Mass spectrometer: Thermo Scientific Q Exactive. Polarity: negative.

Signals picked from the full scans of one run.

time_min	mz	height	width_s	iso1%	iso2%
13.12	174.947	1.7e5	42	-	-
13.12	141.070	1.3e5	7	-	-
13.12	159.965	5.5e4	24	-	-
13.13	176.936	9.6e4	26	-	-
13.14	194.946	2.2e5	27	-	-
13.14	156.999	9.0e4	7	-	-
13.16	116.036	3.1e5	2	-	-
13.16	117.056	3.1e5	2	-	-
13.16	140.964	2.9e5	5	-	-
13.16	92.975	2.8e5	2	-	-
13.16	130.051	2.0e5	2	-	-
13.16	92.034	1.7e5	2	-	-
13.16	144.067	1.6e5	2	-	-
13.16	158.082	1.2e5	2	-	-
13.16	96.939	1.1e5	10	-	-
13.16	116.973	8.6e4	3	-	-
13.16	94.972	8.3e4	2	-	-
13.16	99.009	8.0e4	3	-	-
13.16	127.015	7.6e4	2	-	-
13.16	83.001	6.2e4	6	-	-
13.16	110.025	5.4e4	5	-	-
13.16	139.020	5.0e4	7	-	-
13.16	105.019	4.3e4	4	-	-
13.16	118.051	4.0e4	2	-	-
13.16	153.017	4.0e4	3	-	-
13.16	102.020	3.8e4	4	-	-
13.18	97.000	1.0e5	7	-	-
13.20	86.025	4.3e4	5	-	-
13.20	124.040	4.3e4	15	-	-
13.23	97.000	9.6e4	9	-	-
13.24	156.999	9.9e4	8	-	-
13.26	115.004	3.9e4	40	-	-
13.27	96.939	9.3e4	5	-	-
13.37	105.955	4.4e4	17	-	-
13.38	119.077	3.4e4	9	-	-
13.42	156.999	1.0e5	16	-	-
13.42	105.955	4.8e4	29	-	-
13.44	157.123	1.7e5	536	-	-
13.44	141.071	1.6e5	9	-	-
13.45	155.063	3.4e4	19	-	-
13.55	140.964	1.6e5	13	-	-
13.55	96.939	8.7e4	33	-	-
13.56	156.998	1.0e5	4	-	-
13.62	117.056	2.9e5	3	-	-
13.62	116.035	1.9e5	3	-	-
13.62	130.051	1.4e5	3	-	-
13.62	92.034	1.0e5	3	-	-
13.62	144.067	9.3e4	3	-	-
13.62	158.082	9.0e4	3	-	-
13.62	90.028	8.5e4	3	-	-
13.62	116.973	5.9e4	4	-	-
13.62	83.001	5.2e4	20	-	-
13.62	172.098	5.2e4	3	-	-
13.62	118.051	4.3e4	3	-	-
13.62	153.017	4.2e4	3	-	-
13.62	127.015	4.1e4	3	-	-
13.62	88.998	3.6e4	3	-	-
13.62	105.019	3.0e4	3	-	-
13.63	141.070	1.5e5	6	-	-
13.63	97.000	6.2e4	3	-	-
13.63	83.049	3.8e4	3	-	-
13.63	121.073	3.3e4	3	-	-
13.66	154.940	3.6e4	36	-	-
13.69	140.963	1.6e5	9	-	-
13.75	140.964	1.6e5	6	-	-
13.75	96.939	6.1e4	6	-	-
13.77	141.071	1.6e5	10	-	-
13.78	97.000	6.0e4	16	-	-
13.80	155.064	2.9e4	6	-	-
13.81	118.994	4.7e4	48	-	-
13.87	96.939	5.5e4	9	-	-
13.88	97.000	5.7e4	7	-	-
13.95	140.963	1.6e5	6	-	-
13.95	96.939	5.6e4	4	-	-
13.95	154.940	3.5e4	7	-	-
13.97	115.004	3.6e4	7	-	-
14.00	141.071	1.6e5	16	-	-
14.00	83.049	4.0e4	25	-	-
14.00	155.063	3.4e4	10	-	-
14.00	98.974	3.2e4	4	-	-
14.02	136.863	3.2e4	12	-	-
14.04	132.868	1.2e5	146	-	-
14.04	134.865	7.2e4	145	-	-
14.05	111.020	3.2e5	3	-	-
14.05	158.082	1.6e5	3	-	-
14.05	140.963	1.6e5	2	-	-
14.05	144.067	1.3e5	3	-	-
14.05	172.098	1.2e5	3	-	-
14.05	130.051	1.1e5	3	-	-
14.05	124.052	6.0e4	3	-	-
14.05	269.212	5.5e4	6	-	-
14.05	271.228	5.4e4	3	-	-
14.05	118.993	4.6e4	8	-	-
14.05	92.034	4.2e4	3	-	-
14.05	110.036	4.0e4	3	-	-
14.05	162.020	4.0e4	6	-	-
14.05	173.118	4.0e4	4	-	-
14.05	83.001	3.9e4	8	-	-
14.05	141.056	3.7e4	70	-	-
14.05	127.015	3.6e4	3	-	-
14.07	184.098	6.8e4	17	-	-
14.07	97.000	5.4e4	3	-	-
14.10	115.004	3.4e4	15	-	-
14.10	98.974	3.0e4	4	-	-
14.11	140.963	1.6e5	8	-	-
14.13	98.974	3.2e4	3	-	-
14.14	97.000	5.4e4	15	-	-
14.14	148.907	4.3e4	121	-	-
14.14	155.064	3.5e4	15	-	-
14.15	141.071	1.7e5	9	-	-
14.16	83.049	3.4e4	6	-	-
14.17	140.964	1.5e5	6	-	-
14.19	98.974	3.3e4	9	-	-
14.24	140.963	1.1e5	3	-	-
14.28	119.077	3.3e4	15	-	-
14.29	141.071	1.6e5	7	-	-
14.29	136.863	2.9e4	8	-	-
14.32	115.004	3.3e4	6	-	-
14.33	134.866	5.0e4	143	-	-
14.36	140.964	1.6e5	4	-	-
14.38	136.863	3.1e4	6	-	-
14.40	115.004	3.4e4	13	-	-
14.41	140.963	1.6e5	6	-	-
14.41	96.939	5.0e4	15	-	-
14.43	141.071	1.6e5	5	-	-
14.43	97.000	5.1e4	3	-	-
14.44	83.049	3.9e4	6	-	-
14.47	136.863	3.0e4	4	-	-
14.50	97.001	3.5e4	3	-	-
14.51	140.963	1.6e5	6	-	-
14.51	118.993	4.4e4	23	-	-
14.51	83.001	3.9e4	23	-	-
14.51	154.940	3.6e4	23	-	-
14.55	141.070	1.6e5	4	-	-
14.55	97.000	4.8e4	6	-	-
14.55	119.076	3.4e4	6	-	-
14.56	155.063	3.5e4	5	-	-
14.61	143.991	5.5e4	125	-	-
14.61	98.974	3.3e4	7	-	-
14.62	140.964	1.6e5	8	-	-
14.62	118.994	3.7e4	13	-	-
14.62	83.050	3.3e4	4	-	-
14.63	141.071	1.6e5	9	-	-
14.63	119.077	3.6e4	4	-	-
14.66	115.004	4.0e4	14	-	-
14.66	155.064	3.5e4	7	-	-
14.67	140.963	1.3e5	4	-	-
14.71	96.939	4.6e4	6	-	-
14.71	83.001	3.7e4	18	-	-
14.71	154.940	3.5e4	19	-	-
14.75	141.070	1.4e5	3	-	-
14.75	140.963	1.3e5	3	-	-
14.79	141.071	1.6e5	6	-	-
14.79	97.000	4.6e4	17	-	-
14.79	83.049	3.8e4	16	-	-
14.79	155.064	3.5e4	18	-	-
14.79	119.077	3.2e4	15	-	-
14.81	162.960	5.3e4	81	-	-
14.84	204.971	6.8e4	86	-	-
14.84	136.863	3.3e4	46	-	-
14.84	115.004	3.0e4	4	-	-
14.88	246.981	4.5e4	127	-	-
14.90	140.963	1.6e5	4	-	-
14.94	156.999	1.1e5	100	-	-
14.96	140.964	1.6e5	3	-	-
14.96	97.001	3.4e4	8	-	-
14.99	140.963	1.3e5	4	-	-
15.07	141.070	1.6e5	8	-	-
15.10	198.954	4.2e4	131	-	-
15.10	154.940	3.6e4	4	-	-
15.10	118.993	3.2e4	4	-	-
15.15	154.941	3.5e4	10	-	-
15.18	140.964	1.6e5	12	-	-
15.19	96.939	3.9e4	11	-	-
15.19	83.001	3.4e4	10	-	-
15.23	141.071	1.6e5	12	-	-
15.27	97.000	5.0e4	6	-	-
15.30	136.863	3.1e4	6	-	-
15.31	141.070	1.7e5	5	-	-
15.31	140.963	1.6e5	4	-	-
15.31	96.939	5.1e4	9	-	-
15.31	83.001	4.2e4	18	-	-
15.33	123.057	1.3e5	14	-	-
15.33	121.073	6.0e4	3	-	-
15.33	83.049	4.6e4	20	-	-
15.33	121.040	3.5e4	4	-	-
15.35	83.001	3.6e4	18	-	-
15.36	140.964	1.8e5	6	-	-
15.38	189.077	3.0e4	49	-	-
15.39	74.024	1.9e5	26	-	-
15.39	184.098	1.7e5	12	10	-
15.39	129.077	1.3e5	4	-	-
15.39	131.091	8.6e4	20	-	-
15.39	86.025	5.4e4	12	-	-
15.39	122.061	5.2e4	17	-	-
15.39	219.087	4.0e4	27	-	-
15.39	118.051	3.9e4	23	-	-
15.39	196.073	3.8e4	3	-	-
15.39	241.108	3.4e4	15	-	-
15.39	170.082	3.0e4	8	-	-
15.40	131.071	1.5e5	15	-	-
15.40	158.082	1.1e5	2	-	-
15.40	213.150	1.0e5	2	-	-
15.40	297.243	1.0e5	2	-	-
15.40	145.087	9.2e4	3	-	-
15.40	144.067	8.6e4	2	-	-
15.40	130.051	7.9e4	3	-	-
15.40	173.082	7.2e4	15	-	-
15.40	172.098	7.1e4	2	-	-
15.40	115.004	6.1e4	17	-	-
15.40	243.124	6.0e4	15	-	-
15.40	97.000	5.9e4	7	-	-
15.40	173.118	5.7e4	3	-	-
15.40	255.197	5.7e4	4	-	-
15.40	187.134	4.1e4	4	-	-
15.40	83.049	3.9e4	6	-	-
15.40	119.077	3.8e4	20	-	-
15.40	227.129	3.3e4	4	-	-
15.40	155.064	3.1e4	6	-	-
15.40	186.113	3.0e4	8	-	-
15.43	213.015	5.5e4	342	-	-
15.44	96.939	5.3e4	4	-	-
15.45	141.071	1.9e5	9	-	-
15.45	97.000	6.5e4	12	-	-
15.45	155.064	3.5e4	24	-	-
15.46	102.056	1.5e5	25	-	-
15.46	105.955	5.2e4	17	-	-
15.46	202.026	4.9e4	25	-	-
15.46	303.145	3.0e4	32	-	-
15.47	130.061	1.7e5	9	-	-
15.47	117.075	5.1e4	10	-	-
15.47	127.051	3.1e4	40	-	-
15.48	140.964	1.8e5	9	-	-
15.48	121.039	5.2e4	2	-	-
15.48	224.803	4.1e4	17	-	-
15.48	92.034	3.8e4	15	-	-
15.48	299.006	2.9e4	15	-	-
15.49	141.071	1.6e5	6	-	-
15.50	203.023	5.4e4	23	-	-
15.50	236.971	3.2e4	19	-	-
15.53	174.992	2.1e5	22	-	-
15.54	215.838	1.5e5	12	-	-
15.54	115.004	6.9e4	15	-	-
15.55	133.051	8.4e4	31	-	-
15.55	298.932	7.9e4	21	-	-
15.55	177.040	6.7e4	22	-	-
15.55	217.836	6.1e4	14	-	-
15.55	171.911	3.9e4	4	-	-
15.55	505.988	3.1e4	19	-	-
15.56	99.926	1.6e5	7	-	-
15.56	143.916	1.1e5	24	-	-
15.56	96.939	1.0e5	5	-	-
15.56	336.887	9.0e4	12	-	-
15.56	179.056	6.0e4	12	-	-
15.56	434.864	5.7e4	7	-	-
15.56	205.035	4.9e4	8	-	-
15.56	238.910	4.2e4	15	-	-
15.56	189.040	3.7e4	20	-	-
15.56	192.911	3.2e4	5	-	-
15.56	149.046	3.1e4	10	-	-
15.57	117.929	9.9e4	6	-	-
15.57	163.025	9.1e4	11	-	-
15.57	236.953	5.8e4	6	-	-
15.57	114.934	5.1e4	6	-	-
15.57	254.959	4.7e4	12	-	-
15.57	173.009	3.8e4	10	-	-
15.57	272.883	3.2e4	5	-	-
15.58	134.895	2.6e5	5	-	-
15.58	158.939	1.8e5	7	-	-
15.58	314.905	1.6e5	9	-	-
15.58	136.892	7.1e4	5	-	-
15.58	197.895	6.7e4	5	-	-
15.58	118.994	6.0e4	11	-	-
15.58	119.077	4.7e4	6	-	-
15.58	161.914	4.4e4	6	-	-
15.58	159.939	3.3e4	7	-	-
15.58	175.025	3.2e4	9	-	-
15.58	532.841	3.1e4	6	-	-
15.58	97.974	3.1e4	10	-	-
15.58	135.895	2.9e4	5	-	-
15.59	292.923	1.5e5	6	-	-
15.59	412.882	8.9e4	6	-	-
15.59	274.872	4.4e4	5	-	-
15.59	158.925	3.4e4	9	-	-
15.59	456.846	3.3e4	8	-	-
15.59	118.999	3.0e4	8	-	-
15.60	254.913	1.8e5	10	-	-
15.60	198.918	6.7e4	11	-	-
15.60	236.903	3.4e4	8	-	-
15.61	293.176	2.6e5	2	-	-
15.61	224.166	1.9e5	2	-	-
15.61	346.260	1.8e5	2	-	-
15.61	269.212	1.8e5	2	-	-
15.61	138.980	1.8e5	3	-	-
15.61	124.052	1.8e5	2	-	-
15.61	352.213	1.8e5	2	-	-
15.61	297.243	1.8e5	2	-	-
15.61	271.228	1.6e5	2	-	-
15.61	220.073	1.6e5	2	-	-
15.61	124.040	1.3e5	2	-	-
15.61	148.028	1.3e5	4	-	-
15.61	158.082	1.1e5	2	-	-
15.61	164.072	1.0e5	5	-	-
15.61	417.322	9.7e4	24	-	-
15.61	242.176	9.2e4	2	-	-
15.61	215.051	9.2e4	2	-	-
15.61	165.078	9.0e4	3	-	-
15.61	144.045	8.8e4	2	-	-
15.61	159.103	8.7e4	8	-	-
15.61	172.098	8.5e4	4	-	-
15.61	235.182	8.1e4	3	-	-
15.61	118.030	7.9e4	4	-	-
15.61	280.094	7.9e4	3	-	-
15.61	99.047	7.8e4	2	-	-
15.61	151.051	7.6e4	11	-	-
15.61	119.076	7.6e4	5	-	-
15.61	165.067	7.4e4	2	-	-
15.61	145.098	7.2e4	7	-	-
15.61	255.197	6.8e4	5	-	-
15.61	299.202	6.5e4	21	-	-
15.61	138.067	6.4e4	4	-	-
15.61	257.140	6.3e4	4	-	-
15.61	199.134	6.0e4	10	-	-
15.61	110.036	6.0e4	40	-	-
15.61	191.104	5.5e4	5	-	-
15.61	187.134	5.5e4	3	-	-
15.61	153.067	5.1e4	4	-	-
15.61	158.072	4.7e4	4	-	-
15.61	107.036	4.7e4	4	-	-
15.61	191.113	4.4e4	4	-	-
15.61	139.051	4.1e4	18	-	-
15.61	166.062	4.0e4	6	-	-
15.61	201.149	4.0e4	5	-	-
15.61	213.113	4.0e4	4	-	-
15.61	227.129	4.0e4	5	-	-
15.61	137.072	3.9e4	5	-	-
15.61	140.977	3.9e4	20	-	-
15.61	155.064	3.9e4	6	-	-
15.61	331.140	3.8e4	5	-	-
15.61	359.171	3.7e4	4	-	-
15.61	139.076	3.7e4	5	-	-
15.61	141.030	3.7e4	6	-	-
15.61	152.047	3.6e4	4	-	-
15.61	227.165	3.5e4	7	-	-
15.61	156.067	3.4e4	8	-	-
15.61	154.087	3.4e4	5	-	-
15.61	155.046	3.3e4	5	-	-
15.61	239.129	3.3e4	6	-	-
15.61	138.056	3.1e4	6	-	-
15.61	200.093	3.1e4	7	-	-
15.61	92.012	3.0e4	7	-	-
15.61	202.072	3.0e4	12	-	-
15.61	301.166	3.0e4	6	-	-
15.61	112.052	3.0e4	4	-	-
15.61	152.072	2.9e4	5	-	-
15.62	159.965	1.8e5	22	-	-
15.62	121.032	8.0e4	7	-	-
15.62	80.963	4.4e4	13	-	-
15.62	234.914	3.2e4	15	-	-
15.63	252.924	5.4e4	41	-	-
15.63	242.080	5.4e4	7	-	-
15.63	303.233	4.9e4	26	-	-
15.64	96.960	2.7e5	4	-	-
15.64	88.040	7.9e4	43	-	-
15.64	119.077	7.2e4	8	-	-
15.64	118.994	6.5e4	6	-	-
15.64	301.217	5.0e4	27	-	-
15.64	279.233	3.2e4	36	-	-
15.64	191.104	3.0e4	12	-	-
15.65	96.939	1.8e5	10	-	-
15.65	78.981	4.7e4	8	-	-
15.65	78.937	4.4e4	11	-	-
15.67	141.070	8.9e4	4	-	-
15.69	97.000	2.0e5	8	-	-
15.69	123.036	3.0e4	9	-	-
15.72	95.010	4.0e4	15	-	-
15.74	155.064	6.1e4	12	-	-
15.74	280.910	3.5e4	22	-	-
15.80	293.997	3.0e4	98	-	-
15.81	140.963	1.1e5	6	-	-
15.81	154.940	6.7e4	7	-	-
15.81	78.936	4.2e4	13	-	-
15.84	294.993	1.0e5	124	-	-
15.84	141.070	9.3e4	6	-	-
15.85	78.981	2.9e4	24	-	-
15.87	96.960	2.4e5	12	-	-
15.87	200.943	7.3e4	143	-	-
15.89	94.951	4.4e4	15	-	-
15.91	155.064	6.6e4	7	-	-
15.93	140.963	1.1e5	4	-	-
15.93	118.993	4.7e4	4	-	-
15.95	130.061	2.8e5	2	-	-
15.95	124.052	1.8e5	2	-	-
15.95	94.030	1.7e5	2	-	-
15.95	269.212	1.7e5	2	-	-
15.95	124.040	1.3e5	2	-	-
15.95	271.228	1.3e5	2	-	-
15.95	144.045	1.2e5	2	-	-
15.95	150.056	1.1e5	6	-	-
15.95	118.030	1.1e5	2	-	-
